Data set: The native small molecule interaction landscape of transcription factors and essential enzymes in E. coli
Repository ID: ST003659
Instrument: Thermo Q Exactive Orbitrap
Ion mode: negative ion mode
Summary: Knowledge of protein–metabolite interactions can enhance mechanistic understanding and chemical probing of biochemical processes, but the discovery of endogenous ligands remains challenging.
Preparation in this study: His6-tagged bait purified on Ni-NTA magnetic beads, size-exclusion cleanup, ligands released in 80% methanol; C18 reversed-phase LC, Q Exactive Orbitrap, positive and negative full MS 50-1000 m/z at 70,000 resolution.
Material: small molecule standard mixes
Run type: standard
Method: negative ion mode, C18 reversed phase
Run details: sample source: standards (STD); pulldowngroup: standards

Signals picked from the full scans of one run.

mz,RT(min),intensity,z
373.184,4.36,1.3e7,1
393.134,4.36,6.6e5,1
397.107,4.36,2.3e5,-
230.984,4.36,2.2e5,-
255.196,4.38,1.5e6,1
198.037,4.38,1.1e6,1
408.891,4.38,1.8e5,-
241.180,4.38,1.5e5,-
277.269,4.38,1.3e5,-
357.139,4.38,1.3e5,-
410.177,4.39,6.2e6,1
341.233,4.39,2.7e5,1
289.086,4.41,3.7e5,-
540.134,4.41,3.4e5,1
348.176,4.41,3.0e5,1
377.145,4.41,2.4e5,1
208.097,4.41,2.3e5,-
494.129,4.41,2.2e5,1
277.144,4.42,6.0e7,1
327.128,4.42,4.9e6,1
407.102,4.42,4.0e6,1
393.122,4.42,1.7e6,1
391.124,4.42,1.6e6,1
537.059,4.42,1.2e6,1
521.082,4.42,9.3e5,1
233.154,4.42,6.1e5,1
509.064,4.42,5.8e5,1
491.125,4.42,4.6e5,1
268.114,4.42,2.9e5,1
379.143,4.42,2.8e5,1
243.108,4.42,2.7e5,-
213.605,4.42,2.4e5,-
379.107,4.42,2.3e5,-
248.971,4.42,1.9e5,-
651.040,4.42,1.8e5,1
639.248,4.42,1.7e5,1
350.934,4.42,1.6e5,-
479.107,4.42,1.6e5,-
313.238,4.42,1.3e5,-
639.022,4.42,1.2e5,-
157.122,4.44,2.5e6,1
259.086,4.44,5.0e5,-
287.081,4.44,4.9e5,-
493.087,4.44,3.8e5,1
345.131,4.44,3.5e5,1
505.104,4.44,2.9e5,1
477.109,4.44,1.9e5,-
273.102,4.44,1.7e5,-
271.104,4.44,1.7e5,-
623.045,4.44,1.7e5,-
667.017,4.44,1.7e5,-
417.039,4.44,1.6e5,-
245.106,4.44,1.4e5,-
475.089,4.44,1.4e5,-
389.044,4.44,1.3e5,-
425.103,4.47,1.7e5,-
404.861,4.47,1.2e5,-
257.212,4.47,1.2e5,-
243.196,4.50,1.7e5,-
294.946,4.50,1.6e5,1
565.262,4.50,1.2e5,-
243.023,4.52,2.0e5,-
440.187,4.53,3.3e5,1
311.222,4.53,1.7e5,-
250.919,4.53,1.6e5,-
362.940,4.55,1.4e5,-
240.139,4.57,2.4e5,-
284.129,4.57,1.7e5,-
526.201,4.58,1.2e7,1
320.101,4.58,1.2e6,1
237.090,4.58,1.2e5,-
656.159,4.60,4.9e5,1
325.238,4.60,2.6e5,-
786.117,4.60,1.4e5,-
296.944,4.61,1.2e5,-
376.919,4.63,5.2e5,-
326.901,4.63,1.6e5,-
576.811,4.63,1.4e5,-
238.953,4.65,3.9e5,-
473.282,4.65,2.5e5,-
375.923,4.65,1.9e5,-
257.175,4.66,3.3e5,-
244.963,4.68,1.1e6,1
260.941,4.69,1.6e6,1
501.134,4.71,2.8e5,1
171.138,4.73,2.0e6,1
301.097,4.73,3.4e5,-
293.114,4.73,2.3e5,-
506.822,4.73,1.6e5,-
475.853,4.73,1.5e5,-
250.063,4.73,1.3e5,2
460.871,4.74,1.8e5,-
431.054,4.74,1.4e5,-
378.882,4.76,6.2e5,-
458.873,4.77,3.8e5,-
390.899,4.87,1.6e6,-
474.851,4.87,6.8e5,-
310.924,4.87,5.0e5,-
269.212,4.87,4.6e5,1
292.913,4.87,3.0e5,1
442.895,4.87,1.4e5,-
459.875,4.89,1.3e5,-
383.280,4.92,2.0e5,-
520.838,4.92,1.4e5,-
347.169,4.92,1.3e5,-
297.243,4.93,1.4e6,1
392.896,4.93,6.2e5,-
165.040,4.93,1.3e5,-
538.849,4.93,1.2e5,-
385.238,4.95,5.7e6,1
439.225,4.95,2.1e6,1
631.209,4.95,6.8e5,1
517.228,4.95,4.0e5,1
250.144,4.95,3.2e5,-
391.901,4.95,2.9e5,-
533.206,4.95,2.1e5,-
647.187,4.95,1.6e5,-
617.228,4.95,1.5e5,-
283.170,4.95,1.3e5,-
449.254,4.96,1.3e7,1
508.134,4.96,6.1e5,1
374.921,4.96,5.5e5,-
271.227,4.96,3.1e5,1
381.113,4.96,1.3e5,-
472.158,4.98,7.6e6,1
620.785,4.98,1.3e5,-
606.825,4.98,1.2e5,1
487.212,5.00,2.8e7,1
617.170,5.00,1.5e6,1
747.128,5.00,5.5e5,1
701.194,5.00,3.3e5,1
555.199,5.00,3.3e5,-
719.134,5.00,2.4e5,1
589.176,5.00,2.0e5,-
205.159,5.00,1.4e5,-
353.269,5.00,1.3e5,-
601.193,5.01,7.6e5,1
731.151,5.03,4.3e5,1
715.173,5.03,2.1e5,1
685.157,5.03,1.2e5,-
185.154,5.04,1.1e6,1
315.112,5.04,1.4e5,-
410.869,5.04,1.3e5,-
490.828,5.07,4.5e5,-
486.137,5.07,3.0e5,-
602.116,5.07,2.2e5,-
280.912,5.07,2.2e5,-
586.138,5.07,1.6e5,1
423.872,5.07,1.6e5,-
534.818,5.09,1.3e5,-
311.259,5.12,3.0e5,1
518.841,5.12,1.3e5,-
406.892,5.14,2.3e5,-
283.227,5.14,1.3e5,-
367.285,5.15,2.4e5,1
622.802,5.15,1.8e5,-
554.826,5.15,1.5e5,-
700.119,5.15,1.3e5,-
574.850,5.15,1.2e5,-
593.160,5.17,2.6e5,1
478.198,5.17,1.7e5,1
636.781,5.19,3.8e5,-
471.150,5.19,2.9e5,-
313.274,5.19,1.3e5,-
406.876,5.22,1.7e6,-
422.871,5.22,6.4e5,-
568.805,5.22,3.2e5,-
424.869,5.22,3.1e5,-
620.806,5.22,2.0e5,-
589.830,5.22,1.2e5,-
604.806,5.23,3.4e5,-
650.816,5.23,3.1e5,-
277.922,5.23,2.4e5,-
590.828,5.23,1.6e5,-
295.227,5.27,1.2e5,-
515.337,5.28,1.3e7,1
219.175,5.28,4.2e5,1
645.295,5.28,3.4e5,1
629.317,5.28,1.7e5,-
775.252,5.28,1.5e5,-
759.276,5.28,1.3e5,-
199.169,5.36,5.5e6,1
329.128,5.36,7.8e5,1
459.086,5.36,3.4e5,-
313.151,5.36,2.1e5,-
443.108,5.36,1.7e5,-
315.149,5.36,1.3e5,-
438.848,5.38,7.7e5,-
223.028,5.39,2.0e5,-
297.243,5.41,7.6e5,1
419.243,5.41,5.3e5,1
520.856,5.44,9.6e5,-
338.918,5.44,7.2e5,-
299.259,5.44,6.3e5,1
245.190,5.44,1.6e5,-
425.327,5.45,2.0e5,-
552.828,5.47,3.5e5,-
408.873,5.47,1.9e5,-
536.834,5.50,7.9e5,-
339.290,5.52,1.3e6,1
780.771,5.55,1.2e5,-
634.837,5.57,1.8e5,-
308.891,5.57,1.6e5,-
225.185,5.57,1.3e5,-
521.858,5.63,2.0e5,-
446.140,5.65,5.1e5,1
666.793,5.65,2.4e5,-
447.844,5.65,2.0e5,-
652.758,5.65,1.6e5,-
213.185,5.66,1.7e6,1
343.143,5.66,1.7e5,-
509.168,5.66,1.3e5,-
413.327,5.68,1.3e5,-
409.332,5.71,2.3e5,1
299.201,5.73,7.0e5,1
448.137,5.73,3.1e5,1
353.306,5.73,3.1e5,1
241.217,5.74,1.0e6,1
318.929,5.76,3.3e5,-
340.916,5.76,2.4e5,-
339.919,5.76,1.5e5,-
565.832,5.84,1.7e5,-
407.880,5.84,1.4e5,-
439.854,5.85,1.3e5,-
449.148,5.87,3.5e5,1
533.875,5.87,2.2e5,-
652.814,5.88,1.3e5,-
394.102,5.88,1.3e5,-
290.940,5.95,1.9e5,-
227.201,5.96,9.1e6,1
438.864,5.96,3.9e5,-
341.181,5.96,2.4e5,-
467.373,5.96,1.9e5,1
471.138,5.96,1.8e5,-
343.179,5.96,1.3e5,-
357.159,5.98,8.5e5,1
487.117,5.98,3.7e5,1
484.853,6.04,1.5e5,-
448.887,6.04,1.5e5,-
381.337,6.07,1.3e6,1
680.809,6.07,1.6e5,-
564.829,6.09,1.4e6,-
582.822,6.11,5.0e5,1
422.886,6.11,2.7e5,1
474.864,6.11,2.5e5,-
434.871,6.12,5.8e6,1
548.851,6.12,1.3e6,1
452.864,6.12,9.9e5,-
632.817,6.12,5.1e5,1
306.918,6.12,3.9e5,-
678.809,6.12,3.7e5,1
354.896,6.12,3.7e5,-
306.909,6.12,2.8e5,1
808.768,6.12,2.4e5,1
824.745,6.12,2.4e5,-
498.869,6.12,2.0e5,-
530.840,6.12,1.2e5,-
418.894,6.14,5.0e6,1
253.217,6.14,1.1e6,1
694.787,6.14,4.4e5,-
522.853,6.14,2.3e5,-
301.217,6.14,2.2e5,-
538.829,6.14,1.5e5,-
455.374,6.14,1.5e5,-
322.941,6.14,1.5e5,-
424.843,6.14,1.2e5,-
506.836,6.15,1.7e5,-
283.898,6.20,3.3e5,-
451.379,6.20,1.9e5,1
666.772,6.20,1.4e5,-
407.137,6.22,2.7e6,1
521.117,6.23,1.2e5,-
241.217,6.26,4.3e6,1
371.175,6.26,3.5e5,-
501.133,6.26,2.1e5,1
305.926,6.28,3.3e5,-
395.352,6.28,3.1e5,1
291.946,6.28,1.3e5,-
279.232,6.29,8.5e5,1
490.858,6.33,1.8e5,-
453.866,6.36,1.2e5,-
267.233,6.40,3.4e5,-
604.824,6.40,1.4e5,-
762.775,6.42,1.5e5,-
509.420,6.45,1.7e5,1
662.832,6.47,1.6e5,-
453.270,6.48,1.6e5,-
341.269,6.50,2.0e5,-
423.233,6.51,2.0e5,-
355.233,6.51,1.7e5,-
617.110,6.51,1.5e5,-
471.175,6.51,1.3e5,-
255.232,6.53,1.2e8,1
385.190,6.53,8.6e6,1
515.148,6.53,3.4e6,1
369.213,6.53,2.5e6,1
499.170,6.53,1.9e6,1
645.106,6.53,8.4e5,1
629.128,6.53,7.2e5,1
453.177,6.53,7.1e5,1
323.220,6.53,7.1e5,1
483.193,6.53,6.0e5,1
487.153,6.53,6.0e5,1
595.425,6.53,5.2e5,1
583.135,6.53,3.7e5,1
270.110,6.53,3.5e5,-
357.195,6.53,2.7e5,-
725.382,6.53,2.7e5,1
437.200,6.53,2.4e5,-
775.064,6.53,2.2e5,-
563.168,6.53,1.9e5,-
697.116,6.53,1.9e5,-
759.086,6.53,1.8e5,1
731.091,6.53,1.6e5,-
601.133,6.53,1.6e5,-
709.404,6.53,1.6e5,-
375.161,6.53,1.5e5,-
579.446,6.53,1.5e5,-
469.213,6.55,3.3e5,1
713.093,6.55,2.7e5,1
613.151,6.55,2.1e5,1
567.157,6.55,2.0e5,-
389.183,6.55,1.7e5,-
519.141,6.55,1.6e5,-
255.337,6.56,2.4e5,-
423.384,6.58,1.2e6,1
297.279,6.58,5.3e5,1
497.421,6.58,1.5e5,-
407.265,6.59,1.3e5,-
281.248,6.62,1.0e7,1
541.163,6.62,2.2e5,-
411.206,6.64,5.4e5,1
395.228,6.64,1.8e5,-
525.186,6.64,1.3e5,-
385.313,6.64,1.3e5,-
403.306,6.65,1.7e5,-
493.426,6.67,2.1e5,1
780.751,6.70,1.5e5,-
415.322,6.70,1.3e5,-
459.326,6.72,4.8e5,1
437.399,6.78,3.0e5,1
399.206,6.78,1.8e5,-
269.248,6.80,2.8e6,1
467.286,6.81,3.3e5,1
551.467,6.86,1.9e5,1
421.281,6.87,2.1e5,-
325.311,6.91,4.9e5,1
295.263,6.92,2.2e5,-
451.291,6.94,1.1e6,1
375.293,6.96,9.7e5,-
330.291,6.96,1.6e5,-
481.301,6.99,2.1e5,1
465.430,7.00,1.2e6,1
369.300,7.00,2.5e5,1
376.296,7.00,2.3e5,-
539.467,7.00,1.6e5,-
413.221,7.02,4.3e6,1
543.179,7.02,1.5e6,1
527.201,7.02,9.5e5,1
481.209,7.02,6.1e5,1
511.224,7.02,3.7e5,1
673.137,7.02,3.5e5,1
657.159,7.02,3.4e5,1
465.232,7.02,2.4e5,1
451.266,7.02,1.9e5,-
651.488,7.02,1.6e5,-
417.214,7.02,1.4e5,-
741.124,7.02,1.4e5,-
453.214,7.02,1.3e5,-
595.189,7.02,1.3e5,-
283.264,7.03,1.0e8,1
397.244,7.03,1.6e6,1
351.251,7.03,8.3e5,1
329.288,7.03,7.5e5,-
201.889,7.03,4.6e5,-
515.184,7.03,3.5e5,-
611.166,7.03,2.8e5,-
497.245,7.03,2.1e5,-
417.321,7.03,1.8e5,-
689.556,7.03,1.7e5,-
643.179,7.03,1.2e5,-
385.226,7.03,1.2e5,-
703.572,7.05,2.2e5,-
399.329,7.05,1.4e5,-
535.472,7.07,1.7e5,1
339.326,7.08,4.9e5,1
309.279,7.10,1.4e5,-
405.285,7.11,1.3e5,-
505.332,7.11,1.2e5,-
441.262,7.13,1.4e5,-
383.316,7.14,1.4e5,-
479.446,7.18,2.8e5,1
593.514,7.21,1.5e5,1
297.279,7.26,5.8e5,1
374.921,7.27,1.6e5,-
465.306,7.30,2.3e6,1
455.278,7.30,2.1e5,-
343.303,7.32,7.9e5,1
419.301,7.32,5.4e5,-
420.304,7.37,1.5e5,-
